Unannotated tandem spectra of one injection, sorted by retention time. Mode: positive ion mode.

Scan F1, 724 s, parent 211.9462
m/z | 84.9610 | 93.0700 | 105.0005 | 105.0340 | 124.9386 | 126.0234 | 149.0605 | 150.0638 | 167.0706 | 170.9219 | 193.9289 | 201.9283 | 204.9173 | 207.0517
Abund | 0.047 | 0.027 | 0.038 | 0.163 | 0.022 | 0.030 | 1.000 | 0.137 | 0.025 | 0.026 | 0.056 | 0.020 | 0.022 | 0.030

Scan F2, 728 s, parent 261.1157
m/z | 148.9688 | 150.9850 | 170.9153 | 178.9494 | 180.9600 | 192.0135 | 226.8767 | 236.9173 | 236.9401 | 256.8868 | 256.9409 | 261.1125
Abund | 0.051 | 0.056 | 0.037 | 0.047 | 0.117 | 0.042 | 0.054 | 0.049 | 0.047 | 0.047 | 0.051 | 1.000

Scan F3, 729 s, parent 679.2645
m/z | 108.0415 | 163.0740 | 272.0342 | 320.8372 | 337.1019 | 338.0692 | 338.1069 | 365.1359 | 366.1433 | 367.1410 | 416.8304 | 420.7498 | 444.7135 | 446.7306 | 451.0308 | 465.8194 | 475.1092 | 498.7635 | 516.8864 | 516.9368 | 589.4343 | 594.8533 | 600.6588 | 601.7698 | 610.2880 | 627.9473
Abund | 0.021 | 0.023 | 0.022 | 0.038 | 0.387 | 0.033 | 0.125 | 1.000 | 0.323 | 0.073 | 0.025 | 0.023 | 0.033 | 0.032 | 0.041 | 0.038 | 0.022 | 0.022 | 0.021 | 0.039 | 0.054 | 0.052 | 0.032 | 0.022 | 0.039 | 0.023

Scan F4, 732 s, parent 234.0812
m/z | 149.0623 | 152.9032 | 160.9895 | 170.9164 | 178.8864 | 188.9256 | 193.9271 | 197.0106 | 202.1098 | 204.9524 | 209.9510 | 211.9395 | 212.9722 | 214.9893 | 217.1017 | 226.9854 | 231.8540 | 231.8932 | 234.0809
Abund | 0.112 | 0.064 | 0.084 | 0.088 | 0.064 | 0.144 | 0.088 | 0.136 | 0.064 | 0.136 | 0.092 | 0.548 | 0.076 | 0.084 | 0.088 | 0.068 | 0.096 | 0.072 | 1.000

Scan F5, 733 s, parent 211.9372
m/z | 105.0329 | 106.0353 | 123.0409 | 138.0632 | 143.9822 | 149.0605 | 150.0642 | 151.0734 | 151.1484 | 153.0245 | 172.9716 | 175.1192 | 193.9297 | 211.9333
Abund | 0.407 | 0.025 | 0.024 | 0.022 | 0.027 | 1.000 | 0.146 | 0.020 | 0.022 | 0.035 | 0.020 | 0.024 | 0.022 | 0.052

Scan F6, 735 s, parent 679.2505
m/z | 163.0633 | 235.0340 | 247.9382 | 329.0144 | 337.1076 | 337.2784 | 338.1102 | 360.9112 | 365.0458 | 365.1369 | 366.1385 | 368.2349 | 388.8077 | 420.7737 | 424.8543 | 454.7936 | 467.8132 | 468.0654 | 470.0632 | 477.8493 | 519.8140 | 549.5435 | 550.7108 | 572.6820 | 624.2836 | 632.2307 | 632.9024 | 655.9546
Abund | 0.025 | 0.051 | 0.029 | 0.026 | 0.473 | 0.027 | 0.047 | 0.023 | 0.053 | 1.000 | 0.189 | 0.025 | 0.026 | 0.029 | 0.025 | 0.023 | 0.035 | 0.026 | 0.029 | 0.035 | 0.039 | 0.029 | 0.026 | 0.033 | 0.029 | 0.029 | 0.029 | 0.027

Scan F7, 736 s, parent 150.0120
m/z | 77.0418 | 78.0416 | 84.9573 | 105.0332 | 106.0408 | 126.9736 | 144.9793 | 150.0134
Abund | 0.079 | 0.097 | 0.059 | 1.000 | 0.079 | 0.055 | 0.117 | 0.245

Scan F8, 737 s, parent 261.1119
m/z | 83.0843 | 113.0576 | 132.9431 | 195.9621 | 199.9518 | 208.8807 | 210.9886 | 215.0351 | 225.1224 | 225.1633 | 234.8579 | 244.9047 | 249.0448 | 261.1102
Abund | 0.055 | 0.044 | 0.051 | 0.042 | 0.072 | 0.059 | 0.044 | 0.049 | 0.059 | 0.053 | 0.059 | 0.047 | 0.070 | 1.000

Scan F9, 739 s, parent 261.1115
m/z | 79.0536 | 128.8954 | 151.1110 | 185.9177 | 196.9870 | 207.1372 | 207.9018 | 215.9274 | 237.0647 | 238.9525 | 242.1511 | 256.9483 | 261.1093
Abund | 0.071 | 0.066 | 0.052 | 0.058 | 0.082 | 0.074 | 0.080 | 0.060 | 0.088 | 0.077 | 0.077 | 0.069 | 1.000

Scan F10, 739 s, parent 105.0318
m/z | 77.0379 | 95.0446 | 105.0322
Abund | 0.124 | 0.051 | 1.000

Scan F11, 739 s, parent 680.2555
m/z | 105.0323 | 241.0232 | 248.1919 | 312.0753 | 317.8719 | 337.1059 | 338.1078 | 338.8378 | 339.0331 | 348.1160 | 361.9739 | 365.0640 | 365.1360 | 366.1323 | 367.0646 | 367.1473 | 372.0333 | 451.0658 | 457.8824 | 467.0157 | 474.8296 | 482.8987 | 507.6705 | 534.0153 | 580.7718 | 594.4269 | 656.7880 | 658.8447
Abund | 0.033 | 0.044 | 0.027 | 0.025 | 0.054 | 0.534 | 0.107 | 0.031 | 0.040 | 0.024 | 0.030 | 0.046 | 1.000 | 0.276 | 0.031 | 0.040 | 0.025 | 0.041 | 0.030 | 0.047 | 0.025 | 0.027 | 0.036 | 0.027 | 0.030 | 0.036 | 0.031 | 0.041

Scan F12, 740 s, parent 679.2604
m/z | 105.0357 | 143.1094 | 166.1652 | 197.0061 | 223.0657 | 243.0956 | 247.1785 | 312.1757 | 313.1012 | 337.1065 | 338.1105 | 365.1382 | 366.0895 | 366.1459 | 367.1373 | 383.0919 | 447.2944 | 530.6943 | 550.2843 | 560.9475 | 561.0043 | 576.5068 | 597.0818 | 628.5216 | 631.2805 | 644.3762 | 649.0082 | 649.1385
Abund | 0.068 | 0.035 | 0.034 | 0.028 | 0.048 | 0.023 | 0.022 | 0.033 | 0.029 | 0.543 | 0.111 | 1.000 | 0.024 | 0.145 | 0.031 | 0.021 | 0.038 | 0.032 | 0.030 | 0.030 | 0.021 | 0.051 | 0.022 | 0.029 | 0.033 | 0.024 | 0.021 | 0.028

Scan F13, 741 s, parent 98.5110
m/z | 74.9510 | 77.9395 | 77.9964 | 87.0038 | 88.0214 | 88.9511 | 90.9464 | 96.0089
Abund | 0.061 | 0.053 | 0.068 | 1.000 | 0.066 | 0.078 | 0.058 | 0.671

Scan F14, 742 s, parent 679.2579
m/z | 105.0352 | 149.0569 | 187.9649 | 211.0142 | 238.9713 | 285.0179 | 304.7984 | 336.2568 | 337.1031 | 338.1105 | 352.8288 | 365.1376 | 366.1408 | 415.0371 | 419.1933 | 438.8114 | 467.0626 | 483.7870 | 516.9897 | 520.7769 | 549.4031 | 551.5363 | 551.8547 | 556.2227 | 563.6051 | 609.5397 | 632.9113 | 648.5323
Abund | 0.033 | 0.024 | 0.048 | 0.028 | 0.031 | 0.039 | 0.027 | 0.031 | 0.414 | 0.084 | 0.024 | 1.000 | 0.233 | 0.031 | 0.033 | 0.036 | 0.027 | 0.029 | 0.034 | 0.028 | 0.028 | 0.025 | 0.029 | 0.025 | 0.028 | 0.036 | 0.028 | 0.033

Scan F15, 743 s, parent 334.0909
m/z | 89.0596 | 105.0331 | 106.0365 | 130.9804 | 149.0232 | 149.0602 | 150.0630 | 151.0920 | 152.1020 | 159.0824 | 252.9254 | 262.9018 | 268.8903 | 307.0187 | 328.8466
Abund | 0.026 | 0.031 | 0.034 | 0.021 | 0.026 | 1.000 | 0.102 | 0.021 | 0.020 | 0.021 | 0.021 | 0.032 | 0.025 | 0.023 | 0.020

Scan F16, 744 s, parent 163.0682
m/z | 104.9782 | 105.0328 | 106.0363 | 127.9825 | 139.9844 | 144.9908 | 145.1022 | 145.9320
Abund | 0.075 | 1.000 | 0.190 | 0.104 | 0.082 | 0.111 | 0.093 | 0.086

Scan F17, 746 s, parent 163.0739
m/z | 105.0321 | 139.9805 | 142.9610 | 163.0758
Abund | 0.551 | 0.126 | 0.047 | 1.000

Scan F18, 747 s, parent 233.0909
m/z | 105.0315 | 157.0312 | 188.9317 | 188.9614 | 193.0055 | 197.0124 | 208.9356 | 209.0683 | 211.9492 | 215.0216 | 215.1219 | 218.9333
Abund | 0.282 | 0.282 | 0.412 | 0.212 | 0.235 | 1.000 | 0.306 | 0.894 | 0.682 | 0.353 | 0.188 | 0.306

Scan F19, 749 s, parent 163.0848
m/z | 74.9525 | 77.0302 | 84.9596 | 105.0332 | 106.0441 | 107.0877 | 120.0773 | 121.9716 | 127.9754
Abund | 0.060 | 0.054 | 0.069 | 1.000 | 0.072 | 0.099 | 0.078 | 0.060 | 0.060

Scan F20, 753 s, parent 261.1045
m/z | 144.9847 | 146.9764 | 158.9765 | 162.9661 | 191.0222 | 193.9934 | 209.1153 | 214.9275 | 222.9834 | 225.1501 | 234.9396 | 235.0265 | 237.9391 | 242.9618 | 243.0346 | 246.2324 | 248.0034 | 254.0019
Abund | 0.641 | 0.821 | 0.641 | 0.692 | 0.590 | 1.000 | 0.564 | 0.641 | 0.616 | 0.667 | 0.846 | 0.436 | 0.513 | 0.513 | 0.564 | 0.564 | 0.821 | 0.667

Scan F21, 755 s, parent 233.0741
m/z | 105.0345 | 115.0064 | 143.9528 | 151.9318 | 157.0839 | 163.0773 | 175.9187 | 187.1000 | 193.9304 | 197.0198 | 203.0375 | 209.0637 | 211.0431 | 215.0214 | 218.0494 | 218.0787 | 230.9697 | 231.1406
Abund | 1.000 | 0.224 | 0.306 | 0.173 | 0.316 | 0.327 | 0.214 | 0.163 | 0.163 | 0.306 | 0.296 | 0.837 | 0.255 | 0.816 | 0.276 | 0.449 | 0.316 | 0.265

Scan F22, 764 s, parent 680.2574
m/z | 91.0561 | 160.9888 | 239.1031 | 250.8724 | 273.0583 | 284.8876 | 321.9377 | 336.1558 | 337.1062 | 338.1152 | 339.1126 | 342.8224 | 348.9958 | 365.0386 | 365.1378 | 366.1360 | 389.0829 | 414.8804 | 427.1201 | 451.8067 | 467.0258 | 476.8949 | 494.2708 | 562.4216 | 563.1259 | 588.4697 | 610.3596 | 669.9850
Abund | 0.022 | 0.020 | 0.036 | 0.026 | 0.038 | 0.023 | 0.026 | 0.032 | 0.632 | 0.181 | 0.023 | 0.020 | 0.020 | 0.020 | 1.000 | 0.181 | 0.022 | 0.024 | 0.023 | 0.022 | 0.030 | 0.031 | 0.031 | 0.035 | 0.024 | 0.033 | 0.035 | 0.022

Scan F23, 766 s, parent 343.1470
m/z | 79.0521 | 105.0331 | 149.0581 | 163.0748 | 164.0771 | 209.0483 | 224.8447 | 256.8812 | 285.0959 | 292.8983 | 298.8978 | 300.0193 | 304.8685 | 331.2030
Abund | 0.025 | 0.305 | 0.031 | 1.000 | 0.154 | 0.022 | 0.023 | 0.025 | 0.028 | 0.020 | 0.022 | 0.029 | 0.021 | 0.025

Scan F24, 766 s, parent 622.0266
m/z | 105.0321 | 127.9960 | 149.0650 | 245.9481 | 269.9392 | 274.9249 | 289.9376 | 290.9311 | 306.9716 | 337.0980 | 389.9102 | 393.9601 | 417.9377 | 433.9859 | 437.2144 | 438.7451 | 451.0471 | 458.0042 | 477.9879 | 493.6694 | 540.0002 | 541.0087 | 557.2255 | 572.8998 | 573.7228 | 611.2052 | 613.3892 | 622.0314
Abund | 0.099 | 0.077 | 0.077 | 0.064 | 0.056 | 0.064 | 0.064 | 0.128 | 0.077 | 0.120 | 0.059 | 0.077 | 0.075 | 0.072 | 0.053 | 0.053 | 0.059 | 0.056 | 0.131 | 0.064 | 0.072 | 0.099 | 0.056 | 0.080 | 0.101 | 0.091 | 0.072 | 1.000

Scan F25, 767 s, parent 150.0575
m/z | 105.0330 | 126.9113 | 131.0047 | 135.9286
Abund | 1.000 | 0.075 | 0.093 | 0.104

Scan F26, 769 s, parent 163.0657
m/z | 79.0858 | 105.0324 | 119.0000 | 128.9834 | 139.9795 | 145.0168 | 145.9352
Abund | 0.101 | 1.000 | 0.104 | 0.064 | 0.070 | 0.104 | 0.061

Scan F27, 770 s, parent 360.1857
m/z | 77.0320 | 105.0329 | 106.0378 | 144.1018 | 162.8773 | 163.0755 | 164.0787 | 168.9610 | 201.0076 | 212.9886 | 230.9945 | 258.8725 | 267.8775 | 278.8650 | 296.8539 | 304.3639 | 310.8694 | 314.8499 | 319.8207 | 336.7943 | 336.8141 | 340.3292 | 356.8727 | 357.8378
Abund | 0.061 | 0.038 | 0.103 | 0.069 | 0.036 | 1.000 | 0.215 | 0.038 | 0.057 | 0.057 | 0.051 | 0.063 | 0.036 | 0.034 | 0.046 | 0.044 | 0.044 | 0.051 | 0.067 | 0.046 | 0.046 | 0.040 | 0.065 | 0.046

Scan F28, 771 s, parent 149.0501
m/z | 77.0417 | 105.0329 | 106.0371 | 121.0248 | 122.0167 | 125.0565 | 126.9713
Abund | 0.053 | 1.000 | 0.088 | 0.050 | 0.041 | 0.076 | 0.037

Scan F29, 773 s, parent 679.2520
m/z | 150.0654 | 213.0026 | 220.9932 | 226.7420 | 256.9046 | 285.0607 | 337.1049 | 337.7384 | 338.1064 | 364.1404 | 365.1350 | 366.1396 | 367.1236 | 367.1592 | 379.1380 | 436.7278 | 496.8174 | 543.6672 | 549.9800 | 562.7427 | 578.7047 | 591.2603 | 601.4256 | 609.4625 | 627.6257 | 644.8037 | 646.3601 | 649.9666
Abund | 0.025 | 0.029 | 0.025 | 0.023 | 0.021 | 0.038 | 0.591 | 0.022 | 0.150 | 0.030 | 1.000 | 0.223 | 0.030 | 0.040 | 0.022 | 0.021 | 0.021 | 0.021 | 0.022 | 0.024 | 0.028 | 0.049 | 0.034 | 0.022 | 0.044 | 0.023 | 0.024 | 0.033

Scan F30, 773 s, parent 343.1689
m/z | 105.0340 | 106.0352 | 150.0522 | 160.9965 | 163.0758 | 164.0775 | 165.0764 | 182.9742 | 202.9101 | 238.8913 | 253.2230 | 300.8879 | 321.9208
Abund | 0.406 | 0.020 | 0.024 | 0.030 | 1.000 | 0.111 | 0.024 | 0.020 | 0.021 | 0.023 | 0.027 | 0.024 | 0.022

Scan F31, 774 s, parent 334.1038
m/z | 77.0372 | 105.0360 | 149.0303 | 149.0600 | 150.0619
Abund | 0.066 | 0.063 | 0.026 | 1.000 | 0.122

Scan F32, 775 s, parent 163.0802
m/z | 98.9841 | 105.0326 | 118.9381 | 118.9843 | 139.9802
Abund | 0.114 | 1.000 | 0.130 | 0.109 | 0.155

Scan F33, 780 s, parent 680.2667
m/z | 105.0328 | 222.9329 | 326.9706 | 337.1060 | 338.1088 | 345.2171 | 365.1377 | 365.1955 | 365.2798 | 366.1394 | 399.8091 | 420.8916 | 430.0433 | 448.4399 | 458.9081 | 497.7277 | 508.9377 | 519.0343 | 534.5698 | 570.8810 | 589.8911 | 592.8630 | 637.5620
Abund | 0.058 | 0.020 | 0.022 | 0.529 | 0.121 | 0.031 | 1.000 | 0.024 | 0.022 | 0.140 | 0.040 | 0.020 | 0.028 | 0.022 | 0.028 | 0.024 | 0.025 | 0.021 | 0.035 | 0.022 | 0.030 | 0.024 | 0.031

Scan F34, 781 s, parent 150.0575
m/z | 82.0660 | 95.0491 | 104.0083 | 105.0330 | 106.0378 | 132.0014 | 140.9872
Abund | 0.073 | 0.070 | 0.085 | 1.000 | 0.143 | 0.061 | 0.061

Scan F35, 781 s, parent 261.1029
m/z | 105.0303 | 114.0915 | 121.0269 | 143.1059 | 150.9720 | 164.9846 | 170.9712 | 174.8984 | 179.0020 | 219.9631 | 227.1773
Abund | 1.000 | 0.575 | 0.575 | 0.625 | 0.500 | 0.450 | 0.675 | 0.450 | 0.775 | 0.700 | 0.625

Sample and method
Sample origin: Homo sapiens
MS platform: maXis
Material: feces
Data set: Danone fermentation study
Tags: fecal, fermentation, fermented foods
